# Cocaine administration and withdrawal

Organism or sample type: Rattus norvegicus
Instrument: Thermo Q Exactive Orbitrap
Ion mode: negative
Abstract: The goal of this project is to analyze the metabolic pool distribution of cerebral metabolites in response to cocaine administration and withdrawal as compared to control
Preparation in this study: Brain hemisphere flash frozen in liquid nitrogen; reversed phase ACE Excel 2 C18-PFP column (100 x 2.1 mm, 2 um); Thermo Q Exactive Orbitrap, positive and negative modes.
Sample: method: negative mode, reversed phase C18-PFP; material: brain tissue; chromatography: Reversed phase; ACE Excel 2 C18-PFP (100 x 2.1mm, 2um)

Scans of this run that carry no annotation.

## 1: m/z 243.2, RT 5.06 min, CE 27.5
- 225.2 (13)
- 223.1 (7)
- 207.2 (9)
- 198.2 (11)
- 197.2 (100)
- 141.1 (14)
- 85.0 (4)

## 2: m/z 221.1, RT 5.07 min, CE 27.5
- 203.2 (9)
- 177.2 (100)
- 123.1 (5)

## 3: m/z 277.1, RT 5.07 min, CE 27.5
- 233.1 (100)
- 205.1 (42)

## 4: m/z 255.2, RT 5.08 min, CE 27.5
- 237.1 (25)
- 211.1 (6)
- 141.0 (100)
- 113.0 (20)

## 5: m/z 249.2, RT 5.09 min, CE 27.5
- 206.1 (7)
- 205.2 (100)

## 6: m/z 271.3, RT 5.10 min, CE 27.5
- 254.3 (14)
- 253.2 (100)
- 252.4 (18)
- 227.3 (4)
- 226.2 (29)
- 225.2 (88)
- 155.2 (4)
- 144.1 (8)
- 143.0 (10)

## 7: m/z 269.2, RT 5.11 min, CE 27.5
- 252.2 (10)
- 251.2 (100)
- 226.2 (12)
- 225.2 (62)
- 223.2 (5)
- 171.0 (22)
- 154.9 (4)
- 142.9 (84)
- 141.0 (13)
- 125.1 (18)

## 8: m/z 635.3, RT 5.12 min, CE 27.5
- 543.2 (13)
- 482.5 (4)
- 481.2 (26)
- 463.3 (11)
- 408.4 (16)
- 407.3 (100)
- 381.0 (6)
- 307.1 (8)
- 253.2 (4)

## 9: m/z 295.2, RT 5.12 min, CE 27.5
- 278.2 (14)
- 277.1 (100)
- 251.2 (19)
- 250.4 (8)
- 237.1 (5)
- 236.2 (5)
- 235.1 (12)
- 221.1 (5)
- 209.2 (7)
- 208.2 (4)
- 207.1 (30)
- 197.1 (5)
- 195.2 (19)
- 188.9 (6)
- 185.1 (28)
- 183.2 (10)
- 179.1 (12)
- 171.2 (5)

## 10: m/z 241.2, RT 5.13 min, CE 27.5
- 141.0 (100)

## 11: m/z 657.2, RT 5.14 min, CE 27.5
- 566.2 (10)
- 565.2 (47)
- 482.3 (21)
- 481.3 (100)
- 403.1 (7)
- 329.0 (46)
- 253.2 (11)
- 245.0 (28)

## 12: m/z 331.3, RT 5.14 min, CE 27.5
- 331.2 (5)
- 314.3 (24)
- 313.2 (100)

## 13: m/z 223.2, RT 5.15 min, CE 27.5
- 223.2 (39)
- 205.1 (100)
- 178.1 (5)

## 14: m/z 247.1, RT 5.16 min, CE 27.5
- 203.2 (100)
- 149.2 (6)

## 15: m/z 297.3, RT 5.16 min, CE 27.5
- 280.2 (13)
- 279.2 (100)
- 278.4 (11)
- 277.3 (4)
- 251.3 (14)
- 237.3 (6)
- 198.1 (5)
- 197.1 (41)
- 185.1 (8)
- 179.1 (8)
- 169.1 (19)

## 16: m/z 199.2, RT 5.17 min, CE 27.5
- 199.1 (100)
- 181.1 (1)

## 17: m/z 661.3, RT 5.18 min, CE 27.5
- 569.3 (10)
- 508.5 (6)
- 507.3 (23)
- 489.2 (9)
- 434.2 (17)
- 433.3 (100)
- 307.0 (8)
- 245.0 (7)

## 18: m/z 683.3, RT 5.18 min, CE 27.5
- 592.3 (13)
- 591.3 (53)
- 508.4 (23)
- 507.3 (100)
- 403.1 (7)
- 329.0 (42)
- 279.2 (10)
- 245.1 (32)

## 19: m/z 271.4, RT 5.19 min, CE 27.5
- 254.2 (4)
- 253.2 (22)
- 252.1 (5)
- 251.2 (16)
- 235.1 (18)
- 226.3 (16)
- 225.2 (100)
- 155.0 (22)
- 99.0 (5)

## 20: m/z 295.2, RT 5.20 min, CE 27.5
- 278.3 (9)
- 277.2 (100)
- 276.2 (6)
- 267.2 (14)
- 259.2 (5)
- 252.3 (13)
- 251.2 (96)
- 237.2 (4)
- 235.4 (5)
- 195.1 (5)
- 189.0 (9)
- 185.1 (8)
- 181.1 (25)
- 171.2 (26)
- 155.2 (26)
- 153.1 (5)
- 151.1 (17)
- 141.2 (13)
- 139.0 (6)
- 129.0 (8)
- 125.0 (10)

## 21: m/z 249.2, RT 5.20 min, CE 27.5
- 231.1 (19)
- 205.1 (100)
- 151.1 (6)

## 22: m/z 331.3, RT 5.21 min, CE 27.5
- 314.4 (18)
- 313.3 (100)

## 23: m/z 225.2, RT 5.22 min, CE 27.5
- 225.2 (100)
- 208.2 (1)
- 207.3 (9)
- 165.0 (1)
- 127.0 (1)
- 82.9 (1)

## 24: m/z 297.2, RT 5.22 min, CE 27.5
- 297.2 (15)
- 279.3 (6)
- 254.2 (12)
- 253.2 (56)
- 233.2 (6)
- 198.0 (5)
- 183.9 (11)
- 183.0 (100)
- 155.1 (11)
- 139.1 (13)

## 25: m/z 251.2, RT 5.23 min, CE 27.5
- 248.3 (6)
- 232.2 (11)
- 207.2 (9)
- 206.1 (100)
- 205.3 (14)

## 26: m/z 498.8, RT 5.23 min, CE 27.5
- 481.3 (38)
- 479.5 (38)
- 467.4 (13)
- 466.2 (7)
- 465.0 (9)
- 463.4 (5)
- 461.4 (16)
- 456.3 (7)
- 455.4 (18)
- 453.3 (11)
- 441.5 (8)
- 439.3 (6)
- 437.5 (19)
- 435.6 (7)
- 433.3 (9)
- 428.4 (10)
- 427.4 (10)
- 426.3 (13)
- 425.4 (62)
- 424.7 (10)
- 422.4 (5)
- 417.4 (16)
- 415.2 (9)
- 392.2 (6)
- 391.4 (6)
- 378.6 (4)
- 351.1 (10)
- 325.3 (5)
- 273.1 (4)
- 270.2 (4)
- 251.0 (6)
- 250.2 (17)
- 249.2 (100)
- 226.2 (7)
- 225.2 (37)

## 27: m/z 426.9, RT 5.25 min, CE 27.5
- 409.2 (6)
- 407.5 (7)
- 395.3 (7)
- 394.4 (7)
- 383.4 (6)
- 382.4 (7)
- 381.5 (6)
- 371.3 (4)
- 369.2 (12)
- 368.3 (17)
- 367.6 (5)
- 364.6 (8)
- 363.4 (6)
- 321.4 (11)
- 320.3 (19)
- 319.1 (100)
- 213.2 (16)

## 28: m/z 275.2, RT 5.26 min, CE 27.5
- 257.2 (7)
- 231.1 (100)
- 177.2 (12)

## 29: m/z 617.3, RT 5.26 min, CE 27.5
- 437.2 (5)
- 333.1 (12)
- 316.0 (8)
- 315.0 (100)
- 301.2 (33)
- 257.2 (7)
- 241.0 (36)
- 222.9 (25)

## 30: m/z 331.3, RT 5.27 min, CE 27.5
- 331.2 (5)
- 314.2 (23)
- 313.3 (100)

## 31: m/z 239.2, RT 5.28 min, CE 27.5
- 239.2 (100)
- 223.1 (1)
- 222.3 (1)
- 221.2 (14)
- 203.1 (1)
- 111.0 (1)

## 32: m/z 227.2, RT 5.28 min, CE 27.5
- 227.1 (100)
- 209.1 (2)
- 153.1 (5)
- 125.1 (1)

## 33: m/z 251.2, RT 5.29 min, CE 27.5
- 251.3 (14)
- 234.3 (15)
- 233.2 (100)
- 215.1 (4)
- 83.0 (5)

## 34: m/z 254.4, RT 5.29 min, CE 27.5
- 254.4 (100)
- 235.6 (14)
- 234.8 (28)
- 234.0 (46)
- 227.2 (5)
- 211.4 (3)
- 197.4 (10)
- 149.2 (2)

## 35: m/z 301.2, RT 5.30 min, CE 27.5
- 257.2 (100)

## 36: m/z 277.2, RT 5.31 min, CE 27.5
- 275.2 (5)
- 259.2 (29)
- 233.1 (100)

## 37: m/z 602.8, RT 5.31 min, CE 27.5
- 302.2 (12)
- 301.3 (100)
- 278.2 (10)
- 277.3 (76)
- 257.3 (32)
- 204.2 (5)
- 203.0 (6)

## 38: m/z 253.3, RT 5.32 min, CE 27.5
- 253.2 (100)
- 236.3 (3)
- 235.3 (19)

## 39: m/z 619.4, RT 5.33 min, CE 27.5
- 440.3 (12)
- 439.2 (63)
- 333.3 (4)
- 316.1 (5)
- 315.0 (46)
- 304.2 (19)
- 303.2 (100)
- 259.3 (9)
- 241.1 (26)
- 223.0 (5)

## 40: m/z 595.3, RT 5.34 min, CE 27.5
- 416.2 (15)
- 415.2 (87)
- 316.1 (4)
- 315.0 (46)
- 280.2 (21)
- 279.2 (100)
- 240.9 (50)
- 223.0 (7)
